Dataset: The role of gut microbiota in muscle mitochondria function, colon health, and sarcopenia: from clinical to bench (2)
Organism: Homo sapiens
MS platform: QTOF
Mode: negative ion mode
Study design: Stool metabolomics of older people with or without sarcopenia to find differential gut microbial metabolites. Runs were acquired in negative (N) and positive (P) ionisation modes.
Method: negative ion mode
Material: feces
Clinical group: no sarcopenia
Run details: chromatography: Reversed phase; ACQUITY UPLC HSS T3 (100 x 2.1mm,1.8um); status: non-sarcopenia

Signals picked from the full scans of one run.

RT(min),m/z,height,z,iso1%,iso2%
12.17,726.912,3.3e2,-,-,-
12.17,776.962,2.7e2,-,-,-
12.18,156.982,1.1e3,-,-,-
12.18,790.944,9.2e2,-,-,-
12.18,414.928,8.5e2,-,-,-
12.18,238.969,8.3e2,-,-,-
12.18,174.993,8.1e2,-,-,-
12.18,175.962,7.7e2,-,-,-
12.18,370.919,7.0e2,-,-,-
12.18,568.925,6.5e2,-,-,-
12.18,350.947,6.0e2,-,-,-
12.18,396.957,5.4e2,-,-,-
12.18,570.920,4.6e2,-,-,-
12.18,728.909,4.0e2,-,-,-
12.18,652.924,3.6e2,-,-,-
12.18,634.953,3.4e2,-,-,-
12.19,474.967,1.0e3,-,-,-
12.19,377.966,7.6e2,-,-,-
12.19,413.912,6.6e2,-,-,-
12.19,131.972,6.1e2,-,-,-
12.19,190.985,4.4e2,-,-,-
12.19,588.893,3.9e2,-,-,-
12.19,395.938,3.5e2,-,-,-
12.19,240.968,3.0e2,-,-,-
12.19,140.990,2.6e2,-,-,-
12.19,237.950,1.2e3,-,-,-
12.19,368.922,8.9e2,-,-,-
12.19,388.888,6.3e2,-,-,-
12.19,386.891,5.5e2,-,-,-
12.19,174.016,4.1e2,-,-,-
12.19,177.958,3.7e2,-,-,-
12.19,457.997,3.3e2,-,-,-
12.19,372.915,3.3e2,-,-,-
12.19,214.925,3.1e2,-,-,-
12.20,239.946,3.9e2,-,-,-
12.20,389.966,3.3e2,-,-,-
12.21,212.927,9.6e2,-,-,-
12.22,394.280,2.9e2,-,-,-
12.23,361.988,6.3e2,-,-,-
12.23,221.025,4.7e2,-,-,-
12.23,415.908,4.5e2,-,-,-
12.23,316.978,4.3e2,-,-,-
12.23,143.991,3.3e2,-,-,-
12.23,510.905,3.0e2,-,-,-
12.24,379.961,7.7e2,-,-,-
12.24,372.885,5.8e2,-,-,-
12.24,381.957,4.6e2,-,-,-
12.24,231.978,4.5e2,-,-,-
12.24,107.928,3.4e2,-,-,-
12.24,263.035,2.9e2,-,-,-
12.24,204.000,9.0e2,-,-,-
12.25,270.974,1.1e3,-,-,-
12.25,370.889,5.7e2,-,-,-
12.25,190.979,5.0e2,-,-,-
12.25,346.011,4.5e2,-,-,-
12.26,61.989,1.2e3,-,-,-
12.26,352.917,9.5e2,-,-,-
12.26,212.901,7.5e2,-,-,-
12.26,981.015,4.4e2,-,-,-
12.26,232.869,2.9e2,-,-,-
12.27,186.886,4.8e2,-,-,-
12.28,103.977,4.9e2,-,-,-
12.28,178.951,4.6e2,-,-,-
12.28,114.949,3.5e2,-,-,-
12.29,215.901,4.2e2,-,-,-
12.29,194.880,3.3e2,-,-,-
12.29,194.956,9.4e2,-,-,-
12.29,148.968,5.7e2,-,-,-
12.29,127.873,5.6e2,-,-,-
12.30,276.930,5.9e2,-,-,-
12.30,188.882,5.4e2,-,-,-
12.30,213.905,5.1e2,-,-,-
12.30,242.920,3.6e2,-,-,-
12.31,240.924,7.9e2,-,-,-
12.31,274.917,6.8e2,-,-,-
12.31,150.938,5.4e2,-,-,-
12.31,206.975,4.9e2,-,-,-
12.33,189.861,9.9e2,-,-,-
12.33,214.896,6.1e2,-,-,-
12.33,129.870,4.9e2,-,-,-
12.33,170.833,4.1e2,-,-,-
12.33,245.895,4.0e2,-,-,-
12.34,145.865,1.2e3,-,-,-
12.34,143.868,1.2e3,-,-,-
12.34,191.858,1.1e3,-,-,-
12.34,216.880,8.7e2,-,-,-
12.34,218.876,6.1e2,-,-,-
12.34,168.835,5.1e2,-,-,-
12.34,101.002,4.5e2,-,-,-
12.34,172.830,4.3e2,-,-,-
12.34,193.854,3.8e2,-,-,-
12.34,170.908,3.8e2,-,-,-
12.34,147.861,4.0e2,-,-,-
12.34,232.874,3.9e2,-,-,-
12.34,141.937,3.4e2,-,-,-
12.34,160.935,3.3e2,-,-,-
12.35,259.816,9.5e2,-,-,-
12.36,168.913,1.1e3,-,-,-
12.36,170.911,5.5e2,-,-,-
12.36,182.929,5.1e2,-,-,-
12.36,208.825,4.2e2,-,-,-
12.37,166.835,1.1e3,-,-,-
12.37,955.968,8.0e2,-,-,-
12.37,94.981,5.7e2,-,-,-
12.37,92.929,5.7e2,-,-,-
12.37,146.866,5.5e2,-,-,-
12.37,172.882,5.4e2,-,-,-
12.37,94.925,3.6e2,-,-,-
12.37,957.965,2.7e2,-,-,-
12.38,190.853,1.1e3,-,-,-
12.38,158.847,8.5e2,-,-,-
12.38,144.870,5.9e2,-,-,-
12.38,198.808,5.8e2,-,-,-
12.38,173.886,5.1e2,-,-,-
12.38,294.853,4.0e2,-,-,-
12.38,226.828,2.7e2,-,-,-
12.38,250.873,2.6e2,-,-,-
12.38,193.816,1.1e3,-,-,-
12.38,171.889,8.0e2,-,-,-
12.38,253.846,4.9e2,-,-,-
12.38,196.811,3.9e2,-,-,-
12.38,192.850,3.8e2,-,-,-
12.38,256.846,3.0e2,-,-,-
12.39,216.854,8.2e2,-,-,-
12.39,83.932,3.5e2,-,-,-
12.40,241.793,9.6e2,-,-,-
12.40,115.921,5.9e2,-,-,-
12.40,277.770,4.2e2,-,-,-
12.40,279.767,3.9e2,-,-,-
12.41,97.932,7.9e2,-,-,-
12.41,243.790,5.9e2,-,-,-
12.41,217.870,5.6e2,-,-,-
12.41,277.892,3.0e2,-,-,-
12.42,245.895,9.1e2,-,-,-
12.42,135.896,5.3e2,-,-,-
12.42,201.905,4.5e2,-,-,-
12.42,161.914,4.4e2,-,-,-
12.42,280.866,3.7e2,-,-,-
12.42,257.924,3.2e2,-,-,-
12.42,202.941,3.0e2,-,-,-
12.43,218.875,5.1e2,-,-,-
12.43,59.015,3.7e2,-,-,-
12.43,274.918,3.4e2,-,-,-
12.43,199.902,3.0e2,-,-,-
12.43,179.910,4.2e2,-,-,-
12.43,292.895,2.8e2,-,-,-
12.45,177.913,7.2e2,-,-,-
12.45,141.017,5.0e2,-,-,-
12.45,157.863,3.6e2,-,-,-
12.46,217.853,3.8e2,-,-,-
12.47,134.867,5.1e2,-,-,-
12.47,132.868,3.8e2,-,-,-
12.47,201.025,3.4e2,-,-,-
12.48,141.937,4.0e2,-,-,-
12.48,201.834,3.9e2,-,-,-
12.48,203.833,3.4e2,-,-,-
12.51,146.966,1.2e3,-,-,-
12.52,297.732,2.8e2,-,-,-
12.53,218.873,3.1e2,-,-,-
12.54,119.947,4.6e2,-,-,-
12.55,981.016,2.9e2,-,-,-
12.56,145.863,3.1e2,-,-,-
12.57,198.907,9.9e2,-,-,-
12.57,181.839,3.1e2,-,-,-
12.57,173.885,2.6e2,-,-,-
12.58,222.952,1.2e3,-,-,-
12.58,201.889,3.6e2,-,-,-
12.58,200.904,4.1e2,-,-,-
12.58,92.929,3.8e2,-,-,-
12.59,514.892,3.2e2,-,-,-
12.59,226.824,2.8e2,-,-,-
12.60,983.990,3.6e2,-,-,-
12.61,179.841,9.4e2,-,-,-
12.61,223.848,9.1e2,-,-,-
12.61,177.845,7.2e2,-,-,-
12.63,122.894,4.1e2,-,-,-
12.63,184.885,3.0e2,-,-,-
12.63,154.918,2.8e2,-,-,-
12.63,127.871,5.7e2,-,-,-
12.64,125.874,7.9e2,-,-,-
12.68,82.954,5.7e2,-,-,-
12.68,196.885,6.7e2,-,-,-
12.68,257.923,5.1e2,-,-,-
12.69,87.926,4.4e2,-,-,-
12.69,200.945,4.2e2,-,-,-
12.70,238.888,7.3e2,-,-,-
12.70,336.857,6.7e2,-,-,-
12.70,314.875,6.3e2,-,-,-
12.70,115.921,5.4e2,-,-,-
12.71,178.963,6.8e2,-,-,-
12.71,374.805,6.1e2,-,-,-
12.71,163.888,3.5e2,-,-,-
12.71,332.837,3.2e2,-,-,-
12.72,218.886,4.4e2,-,-,-
12.72,209.903,3.9e2,-,-,-
12.72,472.770,3.5e2,-,-,-
12.73,152.917,5.8e2,-,-,-
12.73,196.925,4.0e2,-,-,-
12.73,179.882,1.1e3,-,-,-
12.73,243.845,8.1e2,-,-,-
